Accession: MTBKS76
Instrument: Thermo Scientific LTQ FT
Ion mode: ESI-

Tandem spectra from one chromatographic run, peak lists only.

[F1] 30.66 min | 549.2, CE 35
x <- c(225.1, 323.0, 387.0, 388.1, 489.0, 531.1)
intensity <- c(12, 6, 100, 19, 8, 10)

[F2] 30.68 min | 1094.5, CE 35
x <- c(1047.7, 1048.3)
intensity <- c(7, 100)

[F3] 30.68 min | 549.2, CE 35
x <- c(225.1, 323.0, 387.1, 388.2, 489.0, 531.1)
intensity <- c(11, 6, 100, 15, 8, 11)

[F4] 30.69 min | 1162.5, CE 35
x <- c(1116.1)
intensity <- c(100)

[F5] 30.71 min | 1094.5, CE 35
x <- c(1048.3)
intensity <- c(100)

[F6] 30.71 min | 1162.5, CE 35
x <- c(1116.1)
intensity <- c(100)

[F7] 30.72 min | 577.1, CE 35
x <- c(303.0, 415.1, 463.0, 464.0, 529.0, 530.7, 532.0, 559.0)
intensity <- c(4, 4, 50, 8, 7, 100, 5, 5)

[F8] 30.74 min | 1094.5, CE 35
x <- c(1048.3)
intensity <- c(100)

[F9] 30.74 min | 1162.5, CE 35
x <- c(1114.1, 1116.1)
intensity <- c(5, 100)

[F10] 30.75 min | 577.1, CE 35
x <- c(271.9, 415.0, 463.1, 529.1, 530.8, 532.0, 558.0, 559.0)
intensity <- c(4, 6, 38, 12, 100, 4, 4, 6)

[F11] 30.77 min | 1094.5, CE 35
x <- c(1046.3, 1048.3)
intensity <- c(6, 100)

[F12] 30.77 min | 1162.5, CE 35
x <- c(1114.2, 1116.1)
intensity <- c(8, 100)

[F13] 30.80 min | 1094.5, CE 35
x <- c(1046.3, 1047.4, 1048.3)
intensity <- c(10, 8, 100)

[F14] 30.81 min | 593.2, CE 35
x <- c(284.1, 285.0, 286.0, 345.2, 387.1, 546.9, 549.1)
intensity <- c(5, 100, 14, 73, 5, 16, 9)

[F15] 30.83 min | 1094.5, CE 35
x <- c(1046.3, 1047.5, 1048.3)
intensity <- c(17, 16, 100)

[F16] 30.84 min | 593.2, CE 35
x <- c(285.0, 286.1, 345.3, 547.0, 548.2, 549.1)
intensity <- c(100, 15, 78, 7, 4, 11)

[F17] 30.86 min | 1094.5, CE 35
x <- c(1046.2, 1047.5, 1048.3)
intensity <- c(22, 20, 100)

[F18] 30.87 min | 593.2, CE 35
x <- c(257.0, 284.3, 285.0, 286.0, 345.2, 547.1, 548.4, 549.2)
intensity <- c(4, 6, 100, 16, 94, 11, 6, 10)

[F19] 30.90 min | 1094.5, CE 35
x <- c(1046.3, 1047.5, 1048.3)
intensity <- c(12, 13, 100)

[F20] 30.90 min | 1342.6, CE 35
x <- c(844.0, 942.2, 972.3, 996.6, 1001.0, 1044.4, 1063.9, 1073.2, 1102.8, 1104.3, 1105.4, 1120.2, 1123.4, 1255.5, 1266.7, 1268.3, 1278.1, 1283.0, 1292.1, 1294.1, 1295.1, 1296.4, 1298.4, 1305.7, 1320.4, 1321.4, 1322.3, 1323.1, 1324.2)
intensity <- c(8, 4, 4, 4, 5, 18, 4, 5, 6, 100, 35, 4, 9, 4, 8, 13, 6, 7, 5, 70, 58, 50, 4, 7, 23, 34, 10, 6, 5)

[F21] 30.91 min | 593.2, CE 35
x <- c(284.0, 285.0, 286.0, 345.1, 547.1, 549.2)
intensity <- c(4, 100, 14, 68, 5, 9)

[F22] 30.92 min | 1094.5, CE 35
x <- c(1046.3, 1048.2)
intensity <- c(5, 100)

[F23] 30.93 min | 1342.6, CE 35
x <- c(972.5, 1044.4, 1103.6, 1104.3, 1105.3, 1294.1, 1295.1, 1296.2, 1298.5, 1320.4, 1321.5, 1322.4)
intensity <- c(5, 9, 5, 40, 21, 100, 39, 26, 4, 21, 11, 9)

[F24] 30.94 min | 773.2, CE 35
x <- c(611.0, 612.1)
intensity <- c(100, 28)

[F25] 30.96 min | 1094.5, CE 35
x <- c(1048.2)
intensity <- c(100)

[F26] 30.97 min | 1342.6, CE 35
x <- c(1044.2, 1104.3, 1294.1, 1295.2, 1296.2, 1297.3, 1320.4, 1321.4, 1322.5)
intensity <- c(7, 34, 100, 59, 29, 6, 14, 8, 9)

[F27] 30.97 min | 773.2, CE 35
x <- c(611.1, 612.1)
intensity <- c(100, 25)

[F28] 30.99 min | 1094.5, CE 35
x <- c(1048.3)
intensity <- c(100)

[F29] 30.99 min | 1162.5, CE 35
x <- c(1116.1)
intensity <- c(100)

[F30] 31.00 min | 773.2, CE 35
x <- c(611.0, 612.0)
intensity <- c(100, 25)

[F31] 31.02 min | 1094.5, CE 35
x <- c(1048.2)
intensity <- c(100)

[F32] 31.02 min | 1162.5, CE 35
x <- c(1116.1)
intensity <- c(100)

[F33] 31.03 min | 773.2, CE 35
x <- c(611.0, 612.0)
intensity <- c(100, 24)

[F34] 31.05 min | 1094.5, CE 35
x <- c(1048.2)
intensity <- c(100)

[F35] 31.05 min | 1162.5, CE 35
x <- c(1116.1)
intensity <- c(100)

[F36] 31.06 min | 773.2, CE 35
x <- c(611.0, 612.1)
intensity <- c(100, 24)

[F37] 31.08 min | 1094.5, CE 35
x <- c(1048.3)
intensity <- c(100)

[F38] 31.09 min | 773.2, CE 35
x <- c(611.0, 612.0)
intensity <- c(100, 23)

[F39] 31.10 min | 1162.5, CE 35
x <- c(1116.1)
intensity <- c(100)

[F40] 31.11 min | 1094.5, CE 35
x <- c(1048.2)
intensity <- c(100)
